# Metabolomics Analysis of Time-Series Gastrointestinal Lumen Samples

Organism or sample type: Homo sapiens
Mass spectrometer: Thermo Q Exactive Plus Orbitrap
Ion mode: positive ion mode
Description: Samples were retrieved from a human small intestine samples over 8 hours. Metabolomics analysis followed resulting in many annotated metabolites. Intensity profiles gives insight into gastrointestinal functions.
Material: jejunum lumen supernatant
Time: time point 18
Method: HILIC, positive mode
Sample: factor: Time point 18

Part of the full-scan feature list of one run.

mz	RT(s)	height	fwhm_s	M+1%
127.094	294	1.9e5	3	-
155.086	294	1.7e5	7	-
158.082	294	1.7e5	5	-
108.078	295	2.1e6	5	-
103.575	295	1.4e6	4	-
494.360	295	1.1e6	12	26
450.503	295	8.1e5	4	-
103.824	295	6.0e5	4	-
128.062	295	5.6e5	5	-
145.101	295	5.6e5	4	-
129.070	295	4.6e5	4	-
133.102	295	4.5e5	4	-
143.086	295	3.5e5	3	-
433.153	295	2.4e5	5	-
433.481	295	2.1e5	4	-
127.092	295	2.0e5	4	-
495.402	295	1.8e5	4	-
450.370	295	6.5e5	4	-
81.070	295	4.2e5	3	-
147.117	295	2.6e5	4	-
493.364	295	2.1e5	4	-
175.149	295	2.1e5	4	-
95.086	295	3.7e5	5	-
124.087	296	3.5e5	2	-
244.191	297	2.4e5	2	-
412.285	297	1.7e5	3	-
142.997	297	1.7e5	2	-
431.300	297	3.2e5	3	-
217.155	298	3.7e5	3	-
506.331	298	2.6e5	2	-
339.346	298	1.8e5	8	-
448.307	299	1.7e6	5	28
430.296	299	9.7e5	4	-
195.158	299	2.6e5	1	-
112.829	299	1.1e6	5	-
103.054	299	2.4e5	2	-
157.102	299	2.3e5	4	-
142.078	299	2.1e5	3	-
112.581	299	2.4e6	5	-
91.054	299	1.7e6	3	-
112.832	299	7.0e5	4	-
447.696	299	4.1e5	3	-
452.971	299	4.0e5	4	-
141.070	299	3.6e5	4	-
133.101	299	3.5e5	3	-
79.054	299	3.4e5	3	-
117.070	299	3.2e5	4	-
451.148	299	3.0e5	5	-
215.180	299	2.4e5	1	-
214.102	300	1.1e6	15	-
159.117	300	2.9e5	3	-
145.986	300	2.4e5	4	-
371.328	300	2.7e5	5	-
89.060	300	2.6e5	7	-
211.149	300	2.2e5	3	-
163.133	301	1.1e6	56	-
286.202	301	8.4e5	5	-
95.049	301	6.6e5	12	-
75.001	301	2.0e5	6	-
308.187	301	5.0e5	4	-
118.123	302	4.8e5	4	-
488.278	302	3.1e5	5	-
208.063	302	2.9e5	4	-
60.045	303	1.2e6	17	-
130.159	303	1.9e5	7	-
151.097	303	4.8e5	36	-
230.141	303	1.8e5	2	-
431.385	304	3.6e5	3	26
125.108	304	1.9e5	6	-
310.202	305	2.8e5	4	-
134.081	305	2.2e5	2	-
62.596	305	2.1e5	2	-
309.229	305	1.8e5	4	-
214.033	305	6.6e5	15	-
289.048	305	5.8e5	3	-
291.046	305	2.9e5	3	-
138.092	305	2.8e5	20	-
77.039	306	1.9e6	13	-
88.112	306	1.7e6	14	-
172.120	306	1.6e6	4	-
228.123	306	9.0e5	3	-
60.064	306	4.8e5	29	-
585.363	306	4.2e5	3	23
146.093	306	4.1e5	2	-
113.731	306	2.0e5	3	-
175.139	306	8.5e5	4	-
231.142	306	7.9e5	3	-
210.077	306	5.7e5	5	-
292.067	306	4.3e5	4	-
118.082	307	2.0e6	4	4
136.049	307	1.0e6	5	-
84.081	307	8.6e5	21	-
116.079	307	4.5e5	4	-
249.108	307	2.6e5	2	-
566.401	307	1.8e6	6	34
60.081	307	5.0e5	4	-
139.067	308	5.9e5	4	-
104.071	308	1.0e6	2	-
386.291	308	4.1e5	4	-
168.124	308	1.9e5	29	-
214.146	309	6.2e5	12	-
116.144	309	3.7e5	26	-
430.317	309	2.4e5	2	-
621.424	310	7.9e5	2	31
343.296	310	7.0e5	3	21
624.443	310	5.0e5	2	28
214.068	310	1.8e5	14	-
530.347	310	4.4e5	3	28
72.081	310	2.3e5	16	-
525.391	311	1.7e6	3	34
472.343	311	9.8e5	3	35
128.082	311	9.8e5	2	-
490.354	311	6.8e5	3	29
214.031	311	5.7e5	6	-
566.420	311	3.6e5	3	34
260.186	311	3.4e5	3	-
330.228	311	3.2e5	4	-
384.276	311	2.3e5	4	-
454.333	311	2.5e5	2	-
101.079	312	6.3e5	58	-
194.118	312	1.9e5	4	-
506.349	312	1.7e5	2	-
551.407	312	4.6e5	3	37
515.316	313	8.5e5	4	26
699.287	313	2.2e5	3	49
74.097	314	1.7e6	6	-
543.348	314	1.0e6	4	35
520.272	314	7.0e5	4	34
392.255	314	4.8e5	3	27
214.075	314	4.8e5	77	-
102.092	314	3.0e5	7	-
493.365	314	7.5e5	3	-
214.030	314	4.6e5	6	-
100.112	314	3.5e5	10	-
212.075	314	2.3e5	13	-
103.131	314	1.9e5	21	-
508.376	314	6.8e5	7	31
465.334	314	5.2e5	4	30
428.302	314	2.1e5	3	-
103.956	315	2.9e5	17	-
635.378	315	1.9e5	7	53
142.087	315	1.9e5	11	-
230.141	315	1.8e5	11	-
117.085	315	2.5e6	3	-
60.045	315	1.4e6	4	-
84.081	316	1.1e6	7	-
473.308	316	5.8e5	6	19
198.177	316	2.1e5	3	-
494.287	316	2.1e5	6	33
197.167	316	2.0e5	1	-
74.097	317	1.6e6	2	6
88.112	317	2.2e6	13	-
77.039	317	1.8e6	32	-
214.147	317	6.7e5	10	11
74.097	318	1.6e6	2	-
61.040	318	5.8e5	23	-
360.276	318	2.1e5	4	-
717.592	319	1.4e6	4	42
114.167	319	8.7e5	1	-
105.111	319	7.1e5	1	-
494.364	319	2.3e5	7	-
488.279	319	2.1e5	6	-
444.381	319	1.7e5	12	-
226.217	319	1.7e5	11	-
135.102	320	6.5e5	37	-
545.363	320	5.7e5	4	-
121.966	320	2.4e5	5	-
214.109	320	2.4e5	4	-
114.161	321	3.5e5	3	-
504.277	321	2.5e5	3	-
402.286	321	2.3e5	3	-
517.331	321	2.2e5	3	-
112.158	321	9.7e5	4	-
148.114	321	2.0e5	2	-
247.167	321	5.9e5	49	-
228.197	321	5.2e5	24	-
529.295	321	3.2e5	3	-
104.401	321	3.1e5	2	-
103.814	321	3.1e5	2	-
60.081	321	2.5e5	3	-
244.192	321	2.3e5	2	-
461.375	322	4.8e5	4	38
438.299	322	4.6e5	4	-
195.158	322	2.5e5	8	-
142.997	322	1.7e5	19	-
214.102	323	1.1e6	55	-
214.034	323	6.9e5	8	-
214.106	323	4.1e5	83	-
373.246	323	2.8e5	3	-
88.112	323	2.0e6	3	-
478.300	323	1.2e6	3	25
431.385	323	5.2e5	22	-
514.321	324	1.5e6	3	30
531.348	324	1.0e6	3	42
496.310	324	6.7e5	3	35
559.379	324	5.5e5	3	38
536.303	324	2.9e5	2	-
102.128	324	1.8e6	8	-
60.045	324	1.2e6	9	-
113.108	324	2.2e5	11	-
74.097	325	1.7e6	5	-
509.360	325	3.8e5	3	32
88.112	325	1.7e6	7	-
472.305	325	1.0e6	8	-
481.328	325	4.5e5	3	29
137.046	325	3.4e5	3	-
214.109	325	2.7e5	53	-
400.270	325	2.1e5	3	-
89.079	325	1.8e5	9	-
486.284	325	1.8e5	3	-
79.021	326	3.0e5	24	-
553.386	326	2.1e5	2	-
498.289	326	1.9e5	3	-
84.081	326	8.7e5	24	-
92.037	326	3.5e5	6	-
525.355	326	2.4e5	3	35
564.402	326	2.2e5	2	-
60.045	327	1.3e6	3	-
506.349	327	1.1e6	3	31
551.407	327	1.1e6	2	38
402.286	327	5.1e5	2	20
155.118	327	2.9e5	4	-
488.338	327	2.0e5	2	-
528.331	327	2.0e5	2	-
214.147	327	6.7e5	15	-
272.186	327	6.6e5	3	16
72.081	327	5.2e5	2	-
566.324	327	4.7e5	2	33
60.481	327	3.4e5	3	-
546.357	328	2.5e6	3	36
494.360	328	2.7e5	7	-
158.154	328	1.7e5	3	-
74.097	329	1.9e6	4	-
113.164	329	1.9e6	3	-
115.123	329	2.2e5	8	-
257.150	329	2.1e5	3	-
510.357	329	1.3e6	3	33
137.071	329	2.2e5	6	-
214.071	330	2.7e5	35	-
499.304	330	7.3e5	2	-
522.287	330	5.9e5	7	-
184.074	330	4.4e5	2	-
481.294	330	3.3e5	2	-
130.083	330	3.0e5	2	-
91.054	331	7.2e5	1	-
550.388	331	2.4e5	2	-
595.351	332	1.8e6	5	49
105.070	332	1.1e6	2	-
214.150	332	5.0e5	6	-
517.553	332	4.8e5	3	-
116.319	332	4.3e5	2	-
117.070	332	3.8e5	2	-
129.070	332	3.3e5	3	-
339.269	332	3.1e5	2	-
81.070	332	3.1e5	2	-
93.070	332	2.9e5	2	-
145.101	332	2.9e5	2	-
499.321	332	2.8e5	4	-
133.101	332	2.7e5	2	-
79.054	332	2.6e5	2	-
116.322	332	2.4e5	3	-
141.070	332	2.3e5	1	-
120.822	332	2.3e5	2	-
201.164	332	2.0e5	3	-
558.359	332	1.9e6	2	39
129.330	332	1.8e6	3	-
116.069	332	1.6e6	3	-
503.303	332	1.4e6	3	21
125.074	332	1.3e6	3	-
129.334	332	1.1e6	3	-
116.071	332	1.0e6	3	-
125.076	332	8.0e5	4	-
126.022	332	7.5e5	2	-
120.571	332	7.1e5	3	-
119.086	332	6.1e5	2	-
115.054	332	4.8e5	2	-
120.574	332	4.6e5	3	-
129.581	332	4.6e5	3	-
500.515	332	3.5e5	2	-
125.325	332	3.4e5	3	-
128.062	332	3.1e5	2	-
131.086	332	3.0e5	2	-
129.584	332	3.0e5	3	-
107.086	332	2.7e5	2	-
143.086	332	2.4e5	1	-
494.325	333	1.9e6	2	30
517.114	333	3.0e5	4	-
339.346	333	2.7e5	4	-
523.291	333	2.2e5	4	-
166.073	333	1.7e6	1	-
593.335	333	1.0e6	4	45
548.372	333	3.3e5	3	-
591.319	334	8.9e5	4	45
131.090	334	5.2e5	2	-
515.316	334	4.0e5	3	-
498.290	334	7.6e5	2	21
480.279	334	3.3e5	3	-
214.032	335	6.8e5	21	15
130.587	335	4.0e5	2	-
130.590	335	2.7e5	2	-
580.410	335	2.1e5	2	-
448.307	335	1.2e6	3	27
430.296	335	6.8e5	3	26
495.381	335	5.3e5	3	-
431.385	335	2.8e5	2	-
468.310	335	1.3e6	2	20
102.128	335	1.2e6	8	-
60.045	335	1.1e6	14	-
127.587	335	4.6e5	2	-
568.410	335	3.1e5	2	-
127.590	335	2.6e5	2	-
532.338	335	2.2e5	2	-
508.341	336	8.8e5	2	26
573.358	336	4.6e5	2	-
184.074	337	7.1e5	2	-
124.087	337	5.9e5	9	-
98.984	337	3.8e5	2	-
125.000	337	3.3e5	3	-
214.036	337	3.3e5	4	-
465.251	337	2.5e5	3	-
124.086	337	2.3e6	3	-
124.334	337	9.4e5	3	-
496.130	337	7.8e5	2	-
540.379	337	7.5e5	2	33
124.336	337	5.6e5	3	-
534.297	337	4.4e5	2	-
86.097	337	2.1e5	5	-
503.315	338	3.6e5	2	-
478.330	338	2.8e5	3	36
358.271	338	3.2e5	3	-
552.378	338	2.2e5	2	-
304.177	338	1.9e5	5	-
123.579	339	2.2e5	2	-
504.315	339	2.1e6	2	35
515.316	339	4.7e5	3	24
245.150	339	2.3e5	3	-
143.841	339	2.2e5	2	-
169.258	340	1.3e6	3	3
66.116	340	6.5e5	4	-
63.929	340	6.1e5	2	-
68.130	340	4.4e5	4	-
84.126	340	4.3e5	4	-
616.401	340	3.1e5	2	-
63.930	340	2.8e5	2	-
661.459	340	2.7e5	2	-
462.269	340	2.3e5	4	-
498.290	340	2.3e5	2	-
64.040	340	1.7e5	2	-
648.464	340	1.2e6	2	43
580.329	340	5.8e5	3	35
518.337	340	2.8e5	4	-
492.310	340	2.7e5	2	-
495.381	341	7.6e5	8	-
526.266	341	4.3e5	2	38
466.317	341	2.0e5	4	-
199.083	341	5.2e5	3	-
181.073	341	2.4e5	3	-
545.363	341	2.3e5	4	41
298.187	342	8.1e5	4	13
160.201	342	6.4e5	3	-
522.288	342	2.5e5	5	36
118.086	342	6.0e5	12	-
266.139	342	3.9e5	3	-
312.131	342	3.2e5	2	-
151.145	342	3.1e5	3	-
490.291	342	2.1e5	2	-
275.111	342	1.7e5	3	-
88.112	343	9.8e5	3	-
133.072	343	6.3e5	3	-
104.107	343	6.2e5	8	-
61.040	343	4.7e5	18	-
301.153	343	2.5e5	2	-
120.081	343	1.7e5	3	-
247.145	343	7.0e5	2	17
155.054	343	5.8e5	3	-
60.045	344	1.0e6	4	-
142.123	344	3.3e5	3	-
163.133	344	1.0e6	45	-
244.155	344	6.1e5	3	12
574.361	344	1.8e5	3	-
60.045	344	8.2e5	1	-
601.390	344	5.4e5	2	32
578.314	344	4.7e5	3	31
538.321	344	4.4e5	2	41
573.358	344	2.5e5	2	-
430.296	344	1.8e5	3	42
509.360	345	2.0e6	4	28
88.112	345	1.0e6	3	-
486.284	345	7.0e5	5	30
508.340	345	4.5e5	5	14
431.385	345	4.3e5	37	-
522.355	345	4.0e5	4	40
138.092	345	1.8e5	36	-
102.128	345	1.1e6	7	-
110.060	345	2.5e5	5	-
502.258	345	2.2e5	4	-
74.097	346	1.9e6	5	-
214.147	346	6.6e5	4	-
214.029	346	2.8e5	2	-
85.132	346	1.7e6	3	-
